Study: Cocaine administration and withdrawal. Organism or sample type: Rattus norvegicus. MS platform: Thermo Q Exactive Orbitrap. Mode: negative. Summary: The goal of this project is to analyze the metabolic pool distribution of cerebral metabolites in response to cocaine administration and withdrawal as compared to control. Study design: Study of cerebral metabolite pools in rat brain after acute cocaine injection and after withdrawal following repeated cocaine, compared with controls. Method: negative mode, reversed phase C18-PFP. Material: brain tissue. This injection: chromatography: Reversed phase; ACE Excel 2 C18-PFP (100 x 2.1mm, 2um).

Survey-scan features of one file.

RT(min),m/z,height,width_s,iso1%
0.59,601.0,1.2e4,1,-
0.59,461.0,1.1e4,3,-
0.59,440.0,1.0e4,4,-
0.59,341.0,8.8e3,2,-
0.59,530.0,8.1e3,2,-
0.59,155.1,7.4e3,3,-
0.59,251.0,6.1e3,2,-
0.59,383.8,5.9e3,2,-
0.59,643.7,5.9e3,2,-
0.60,475.9,4.8e4,3,-
0.60,672.7,4.5e4,2,-
0.60,770.7,3.0e4,2,-
0.60,175.1,2.9e4,2,-
0.60,813.8,2.6e4,2,-
0.60,593.1,1.7e4,2,-
0.60,313.0,1.4e4,2,-
0.60,769.5,1.1e4,2,-
0.60,679.8,1.1e4,2,-
0.60,537.9,6.2e3,3,-
0.60,571.9,5.9e3,3,-
0.60,378.0,4.5e4,2,-
0.60,701.8,3.6e4,1,-
0.60,757.8,3.6e4,2,60
0.60,715.8,3.3e4,1,40
0.60,983.7,3.2e4,2,-
0.60,941.0,3.0e4,2,90
0.60,312.0,2.5e4,1,-
0.60,617.8,2.4e4,2,-
0.60,884.9,2.0e4,2,-
0.60,574.8,1.9e4,2,-
0.60,855.9,1.7e4,2,-
0.60,972.8,1.6e4,2,-
0.60,568.1,1.5e4,4,-
0.60,918.5,1.3e4,3,-
0.60,997.9,1.3e4,3,-
0.60,452.1,1.3e4,2,-
0.60,286.0,1.1e4,1,-
0.60,107.1,7.5e3,2,-
0.60,388.0,6.1e3,3,-
0.61,702.8,5.0e4,2,-
0.61,843.8,5.0e4,2,34
0.61,750.8,4.9e4,2,-
0.61,610.7,4.2e4,5,-
0.61,128.1,4.1e4,2,-
0.61,799.8,3.7e4,2,-
0.61,241.1,3.5e4,2,26
0.61,927.9,3.4e4,2,-
0.61,656.1,3.3e4,4,-
0.61,463.1,2.9e4,5,-
0.61,567.6,2.9e4,3,-
0.61,839.9,2.5e4,2,-
0.61,845.9,2.2e4,1,58
0.61,575.9,2.2e4,2,-
0.61,906.9,2.1e4,2,-
0.61,328.2,2.0e4,6,-
0.61,618.9,1.9e4,3,-
0.61,613.4,1.8e4,1,-
0.61,969.9,1.6e4,3,-
0.61,623.9,1.6e4,3,42
0.61,932.1,1.5e4,2,-
0.61,111.0,1.4e4,2,-
0.61,982.9,1.2e4,2,-
0.61,898.9,1.0e4,3,-
0.61,985.8,8.8e3,2,-
0.61,965.0,8.3e3,2,-
0.61,830.0,5.0e4,3,-
0.61,656.7,4.4e4,2,-
0.61,928.9,4.1e4,3,-
0.61,228.0,3.3e4,4,-
0.61,688.9,3.2e4,2,-
0.61,658.9,3.0e4,2,-
0.61,980.9,2.9e4,4,-
0.61,193.0,2.9e4,2,-
0.61,724.9,2.8e4,2,-
0.61,730.9,2.8e4,3,-
0.61,746.0,2.6e4,4,-
0.61,934.1,2.6e4,2,75
0.61,483.9,2.3e4,2,39
0.61,747.9,2.3e4,2,-
0.61,456.0,2.0e4,3,-
0.61,982.3,1.9e4,2,-
0.61,478.0,1.9e4,2,-
0.61,584.1,1.8e4,2,-
0.61,905.9,1.7e4,2,-
0.61,160.1,1.6e4,2,-
0.61,913.9,1.4e4,3,-
0.61,295.1,1.1e4,3,-
0.61,986.8,1.0e4,2,70
0.61,405.9,1.0e4,2,-
0.61,202.2,9.8e3,2,-
0.62,196.1,5.1e4,2,-
0.62,302.1,4.5e4,2,-
0.62,154.0,4.3e4,2,-
0.62,201.0,3.5e4,5,-
0.62,515.9,3.5e4,4,-
0.62,657.1,3.0e4,3,-
0.62,257.3,2.2e4,2,-
0.62,339.0,2.2e4,5,-
0.62,176.0,1.6e4,2,-
0.62,197.1,1.5e4,2,-
0.62,461.9,1.0e4,2,-
0.62,644.9,9.3e3,2,-
0.62,190.1,9.2e3,4,-
0.62,962.7,8.7e3,2,-
0.62,191.1,7.2e3,3,-
0.63,309.1,3.7e4,3,-
0.63,448.0,2.2e4,3,-
0.63,453.9,1.9e4,2,-
0.63,204.1,1.5e4,2,-
0.64,271.1,3.6e4,2,-
0.64,628.2,3.1e4,2,-
0.64,449.9,2.5e4,3,-
0.64,198.0,2.1e4,3,-
0.64,272.1,2.1e4,4,-
0.64,266.1,2.1e4,4,-
0.64,237.1,2.0e4,3,-
0.64,753.9,1.6e4,3,-
0.64,224.0,4.8e4,3,-
0.64,292.1,4.7e4,3,-
0.64,335.9,4.2e4,1,-
0.64,329.9,4.2e4,2,-
0.64,208.0,4.1e4,4,-
0.64,314.0,3.9e4,4,-
0.64,289.0,3.6e4,4,-
0.64,313.2,3.3e4,3,-
0.64,320.0,3.1e4,3,-
0.64,616.9,2.8e4,3,-
0.64,355.0,2.8e4,4,-
0.64,430.0,2.7e4,7,-
0.64,909.8,2.7e4,3,-
0.64,414.9,2.6e4,4,-
0.64,413.0,2.6e4,3,-
0.64,632.1,2.5e4,4,-
0.64,594.8,2.5e4,3,-
0.64,620.0,2.5e4,4,-
0.64,769.7,2.5e4,5,-
0.64,560.0,2.4e4,3,-
0.64,596.8,2.4e4,3,-
0.64,897.3,2.4e4,4,-
0.64,435.0,2.4e4,4,-
0.64,377.1,2.3e4,4,-
0.64,493.0,2.3e4,3,-
0.64,851.0,2.3e4,3,76
0.64,952.1,2.3e4,3,91
0.64,810.9,2.3e4,3,-
0.64,878.1,2.2e4,3,-
0.64,544.9,2.2e4,4,-
0.64,567.1,2.2e4,6,-
0.64,725.9,2.1e4,5,-
0.64,796.1,2.1e4,3,-
0.64,635.1,2.1e4,4,-
0.64,837.8,2.1e4,3,-
0.64,726.9,2.0e4,3,-
0.64,743.7,2.0e4,3,-
0.64,804.7,2.0e4,3,-
0.64,807.8,2.0e4,4,-
0.64,802.9,2.0e4,1,-
0.64,947.8,2.0e4,5,96
0.64,406.9,1.9e4,4,-
0.64,597.9,1.9e4,4,-
0.64,658.0,1.9e4,3,-
0.64,760.3,1.9e4,4,-
0.64,805.6,1.9e4,3,79
0.64,721.7,1.8e4,4,-
0.64,765.0,1.8e4,6,-
0.64,942.8,1.8e4,5,-
0.64,853.9,1.8e4,4,-
0.64,997.0,1.8e4,4,-
0.64,862.7,1.8e4,4,-
0.64,781.7,1.7e4,4,-
0.64,684.9,1.7e4,2,-
0.64,558.0,1.7e4,5,-
0.64,517.0,1.7e4,2,-
0.64,865.7,1.6e4,4,-
0.64,534.0,1.6e4,6,-
0.64,556.9,1.5e4,3,-
0.64,767.3,1.5e4,4,-
0.64,722.9,1.5e4,3,-
0.64,678.0,1.5e4,2,-
0.64,491.9,1.5e4,4,-
0.64,636.8,1.5e4,5,-
0.64,572.9,1.4e4,3,-
0.64,454.9,1.4e4,3,-
0.64,483.0,1.4e4,3,-
0.64,706.9,1.2e4,3,-
0.64,495.0,1.2e4,4,-
0.64,517.8,1.1e4,3,-
0.64,690.8,1.1e4,2,-
0.64,783.8,1.1e4,2,-
0.65,183.0,4.9e4,3,-
0.65,794.7,4.2e4,1,39
0.65,382.1,4.1e4,4,-
0.65,534.9,3.9e4,3,52
0.65,419.9,3.8e4,3,-
0.65,780.0,3.8e4,4,-
0.65,413.8,3.7e4,2,-
0.65,283.0,3.7e4,3,-
0.65,382.9,3.6e4,4,-
0.65,488.7,3.4e4,4,48
0.65,849.7,3.3e4,3,-
0.65,423.2,3.3e4,3,43
0.65,510.9,3.2e4,4,40
0.65,588.5,3.1e4,4,-
0.65,660.9,3.0e4,5,-
0.65,429.1,3.0e4,2,-
0.65,787.3,2.9e4,5,-
0.65,871.5,2.8e4,5,-
0.65,917.1,2.8e4,4,-
0.65,727.9,2.8e4,3,-
0.65,797.8,2.7e4,5,-
0.65,609.6,2.7e4,4,-
0.65,925.9,2.6e4,3,72
0.65,956.9,2.5e4,3,-
0.65,930.7,2.5e4,4,-
0.65,790.0,2.5e4,3,-
0.65,711.8,2.5e4,5,-
0.65,679.1,2.4e4,3,-
0.65,914.0,2.4e4,4,-
0.65,845.5,2.4e4,4,-
0.65,523.0,2.3e4,3,-
0.65,623.0,2.3e4,3,-
0.65,754.9,2.2e4,4,-
0.65,694.8,2.2e4,5,-
0.65,613.8,2.1e4,3,-
0.65,922.7,2.1e4,3,-
0.65,638.9,2.1e4,2,61
0.65,943.7,2.1e4,3,-
0.65,650.7,2.0e4,4,-
0.65,734.8,2.0e4,3,-
0.65,566.0,2.0e4,7,-
0.65,586.9,2.0e4,3,-
0.65,488.0,2.0e4,2,-
0.65,817.8,1.9e4,3,-
0.65,929.4,1.9e4,4,-
0.65,824.9,1.9e4,2,-
0.65,498.8,1.9e4,4,-
0.65,695.6,1.9e4,3,-
0.65,856.9,1.9e4,3,-
0.65,582.0,1.9e4,6,-
0.65,875.8,1.9e4,6,-
0.65,392.9,1.9e4,5,-
0.65,629.9,1.8e4,3,-
0.65,749.1,1.8e4,4,75
0.65,595.8,1.8e4,3,-
0.65,458.9,1.8e4,3,-
0.65,550.0,1.8e4,7,-
0.65,522.0,1.8e4,3,-
0.65,741.4,1.8e4,3,-
0.65,729.8,1.8e4,4,-
0.65,645.9,1.8e4,3,-
0.65,975.7,1.7e4,3,-
0.65,601.9,1.7e4,4,-
0.65,532.9,1.7e4,3,-
0.65,733.9,1.7e4,2,-
0.65,832.5,1.7e4,4,-
0.65,778.9,1.6e4,4,-
0.65,763.7,1.6e4,2,-
0.65,921.9,1.6e4,5,-
0.65,615.9,1.6e4,4,-
0.65,486.8,1.6e4,4,-
0.65,654.9,1.6e4,5,-
0.65,512.9,1.6e4,3,-
0.65,203.0,1.5e4,4,-
0.65,984.7,1.5e4,3,-
0.65,895.7,1.5e4,4,-
0.65,648.9,1.5e4,2,-
0.65,288.1,1.5e4,3,-
0.65,316.0,1.5e4,6,-
0.65,896.9,1.5e4,2,-
0.65,991.9,1.5e4,5,-
0.65,593.9,1.5e4,5,-
0.65,717.9,1.5e4,5,-
0.65,611.8,1.4e4,4,-
0.65,741.9,1.4e4,6,-
0.65,916.0,1.4e4,5,-
0.65,844.7,1.3e4,3,-
0.65,467.9,1.2e4,5,-
0.65,464.8,1.2e4,4,-
0.66,261.0,4.8e4,4,-
0.66,826.9,3.6e4,3,-
0.66,363.0,3.5e4,4,-
0.66,285.0,3.3e4,3,-
0.66,982.7,3.2e4,3,-
0.66,504.6,3.1e4,3,-
0.66,415.9,2.9e4,3,-
0.66,599.9,2.9e4,3,-
0.66,626.1,2.8e4,3,-
0.66,275.2,2.7e4,4,-
0.66,931.8,2.6e4,3,-
0.66,911.2,2.6e4,5,53
0.66,872.9,2.6e4,3,-
0.66,456.9,2.5e4,3,-
0.66,400.1,2.4e4,3,-
0.66,998.9,2.4e4,3,-
0.66,864.2,2.4e4,4,-
0.66,738.9,2.4e4,3,-
0.66,458.1,2.4e4,4,-
0.66,473.8,2.3e4,3,-
0.66,796.9,2.3e4,3,-
0.66,502.0,2.2e4,3,-
0.66,860.2,2.2e4,5,-
0.66,290.0,2.1e4,3,-
0.66,755.9,2.0e4,5,-
0.66,933.7,2.0e4,2,-
0.66,949.8,2.0e4,2,-
0.66,501.1,2.0e4,3,-
0.66,524.0,1.9e4,6,-
0.66,551.9,1.8e4,4,-
0.66,542.9,1.8e4,7,-
0.66,907.7,1.8e4,3,-
0.66,580.4,1.7e4,3,-
0.66,632.8,1.7e4,4,-
0.66,887.8,1.7e4,5,-
0.66,854.8,1.7e4,4,-
0.66,433.9,1.6e4,4,-
0.66,946.7,1.6e4,2,-
0.66,450.7,1.6e4,2,-
0.66,207.1,1.4e4,5,-
0.66,686.8,1.4e4,5,-
0.66,199.1,1.3e4,4,-
0.66,751.9,1.2e4,4,-
0.66,892.5,1.2e4,3,-
0.66,307.2,4.8e4,5,-
0.66,252.0,4.8e4,3,-
0.66,410.1,4.6e4,3,-
0.66,149.1,4.0e4,4,-
0.66,436.0,3.8e4,4,-
0.66,814.9,3.7e4,3,61
0.66,130.1,3.6e4,2,-
0.66,321.0,3.3e4,3,-
0.66,317.1,3.0e4,3,-
0.66,442.9,2.8e4,3,-
0.66,310.0,2.7e4,3,-
0.66,217.1,2.6e4,3,-
0.66,882.1,2.5e4,6,-
0.66,419.0,2.5e4,3,-
0.66,651.9,2.4e4,3,-
0.66,912.9,2.4e4,5,-
0.66,560.8,2.3e4,4,-
0.66,520.0,2.2e4,6,-
0.66,371.2,2.2e4,4,-
0.66,444.9,2.1e4,3,-
0.66,821.8,2.0e4,5,-
0.66,665.9,2.0e4,3,-
0.66,671.2,2.0e4,3,-
0.66,993.7,2.0e4,2,-
0.66,153.1,1.9e4,5,-
0.66,431.9,1.9e4,4,-
0.66,937.9,1.9e4,7,-
0.66,638.0,1.9e4,3,-
0.66,349.0,1.9e4,4,-
0.66,223.1,1.8e4,3,-
0.66,127.1,1.8e4,4,-
0.66,617.9,1.8e4,3,-
0.66,705.1,1.8e4,4,-
0.66,542.0,1.7e4,4,-
0.66,438.9,1.7e4,4,-
0.66,614.8,1.6e4,5,-
0.66,827.5,1.6e4,3,-
0.66,691.8,1.5e4,6,-
0.66,276.2,1.5e4,4,-
0.66,742.3,1.4e4,4,-
0.66,625.0,1.4e4,3,-
0.66,525.8,1.3e4,5,-
0.66,380.0,1.2e4,5,-
0.66,809.7,1.2e4,5,-
0.67,232.1,5.1e4,2,-
0.67,411.1,4.5e4,2,28
0.67,105.1,4.5e4,3,-
0.67,270.0,3.6e4,3,-
0.67,840.8,3.4e4,3,-
0.67,364.2,3.2e4,2,-
0.67,116.1,3.1e4,3,-
0.67,123.1,3.1e4,3,-
0.67,262.1,3.0e4,2,-
0.67,792.7,3.0e4,5,-
0.67,884.2,2.7e4,4,-
0.67,340.1,2.6e4,4,-
0.67,621.9,2.6e4,3,-
0.67,976.9,2.5e4,3,84
0.67,402.1,2.5e4,4,-
0.67,682.0,2.5e4,4,-
0.67,102.1,2.4e4,2,-
0.67,559.1,2.4e4,2,-
0.67,772.0,2.4e4,4,-
0.67,848.9,2.3e4,6,-
0.67,955.6,2.2e4,2,-
0.67,770.9,2.1e4,2,-
0.67,833.8,2.1e4,3,-
0.67,231.1,2.1e4,4,-
0.67,177.1,2.0e4,1,-
0.67,901.8,2.0e4,4,57
0.67,589.0,2.0e4,4,-
0.67,408.9,2.0e4,2,-
0.67,436.9,1.8e4,5,-
0.67,992.7,1.7e4,3,-
0.67,898.5,1.6e4,4,-
0.67,806.5,1.6e4,3,-
0.67,777.8,1.5e4,7,-
0.67,541.0,1.5e4,3,-
